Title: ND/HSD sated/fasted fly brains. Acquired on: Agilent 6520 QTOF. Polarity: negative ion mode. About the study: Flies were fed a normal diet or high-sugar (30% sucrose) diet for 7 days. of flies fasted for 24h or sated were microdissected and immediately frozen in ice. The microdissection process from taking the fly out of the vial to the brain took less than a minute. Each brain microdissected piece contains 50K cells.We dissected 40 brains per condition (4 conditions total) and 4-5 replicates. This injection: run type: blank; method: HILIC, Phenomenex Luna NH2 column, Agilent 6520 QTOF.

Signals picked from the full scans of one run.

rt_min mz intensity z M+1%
30.37 293.890 1.4e3 - -
30.40 274.880 2.1e3 - -
30.42 210.925 3.4e3 - -
30.47 285.047 1.4e3 - -
30.52 194.940 1.7e3 - -
30.52 285.097 1.4e3 - -
30.53 270.881 2.2e3 - -
30.55 152.931 1.3e3 - -
30.57 285.101 1.4e3 - -
30.65 208.070 2.0e3 - -
30.68 248.973 5.1e3 - -
30.75 293.892 1.5e3 - -
30.78 194.939 2.0e3 - -
30.80 177.041 1.4e3 - -
30.88 234.922 2.3e3 - -
30.88 171.138 1.6e3 - -
30.90 285.098 1.3e3 - -
30.92 150.936 1.6e3 - -
30.93 176.045 2.9e3 - -
30.95 270.880 1.9e3 - -
31.03 274.881 1.6e3 - -
31.13 535.808 1.9e3 - -
31.17 235.182 1.4e3 - -
31.38 293.889 1.5e3 - -
31.40 435.085 1.5e3 - -
31.47 285.099 1.6e3 - -
31.60 210.924 3.1e3 - -
31.63 312.906 1.8e3 1 29
31.65 208.070 1.8e3 - -
31.75 270.881 1.7e3 - -
31.78 255.233 2.7e3 1 18
31.85 1000.925 1.9e3 - -
31.93 208.072 1.9e3 - -
31.97 318.888 1.4e3 - -
32.17 535.810 1.5e3 - -
32.42 535.808 1.4e3 - -
32.55 412.824 2.1e3 - -
32.58 285.046 1.4e3 - -
32.83 208.070 2.0e3 - -
32.88 234.921 1.6e3 - -
32.93 210.925 3.1e3 - -
32.93 270.881 2.0e3 - -
32.97 194.939 1.7e3 - -
33.00 192.903 1.7e3 - -
33.03 285.099 1.7e3 - -
33.07 210.926 2.8e3 - -
33.08 370.868 1.4e3 - -
33.10 234.923 1.9e3 - -
33.15 310.901 2.2e3 - -
33.15 171.138 1.4e3 - -
33.28 880.029 1.5e3 - -
33.30 352.857 1.6e3 - -
33.38 285.099 1.7e3 - -
33.43 352.856 1.5e3 - -
33.43 270.879 1.5e3 - -
33.43 177.041 1.4e3 - -
33.47 210.925 3.3e3 - -
33.67 171.139 1.4e3 - -
33.92 352.857 1.6e3 - -
33.95 1040.039 2.2e4 1 26
33.95 312.906 1.5e3 - -
34.02 234.921 1.4e3 - -
34.20 285.098 1.7e3 - -
34.25 1002.926 1.5e3 - -
34.38 412.823 1.6e3 - -
34.48 194.939 1.9e3 - -
34.70 285.099 1.9e3 - -
34.70 435.083 1.6e3 - -
34.83 234.922 1.7e3 - -
34.93 1040.039 2.9e4 1 27
34.97 274.883 1.4e3 - -
35.03 352.856 1.4e3 - -
35.15 997.014 1.5e3 - -
35.33 997.021 1.3e3 - -
35.35 194.938 1.9e3 - -
35.37 312.906 1.5e3 1 23
35.48 1040.036 3.3e4 1 28
35.48 983.994 2.3e3 - -
35.48 120.039 1.6e3 - -
35.73 255.231 2.7e3 - -
35.73 1002.922 2.5e3 - -
35.73 691.976 2.3e3 - -
35.73 968.006 2.2e3 - -
35.73 1015.983 1.6e3 1 26
35.78 270.881 1.7e3 - -
35.80 285.100 1.6e3 - -
36.03 150.935 1.3e3 - -
36.07 194.936 1.7e3 - -
36.10 192.903 1.5e3 - -
36.12 247.049 1.3e3 - -
36.13 234.922 1.5e3 - -
36.27 1040.042 2.6e4 1 26
36.27 983.996 1.4e3 - -
36.28 176.046 2.1e3 - -
36.40 194.937 1.5e3 - -
36.48 967.994 1.7e3 - -
36.52 194.939 2.0e3 - -
36.53 270.881 1.7e3 - -
36.82 192.904 1.4e3 - -
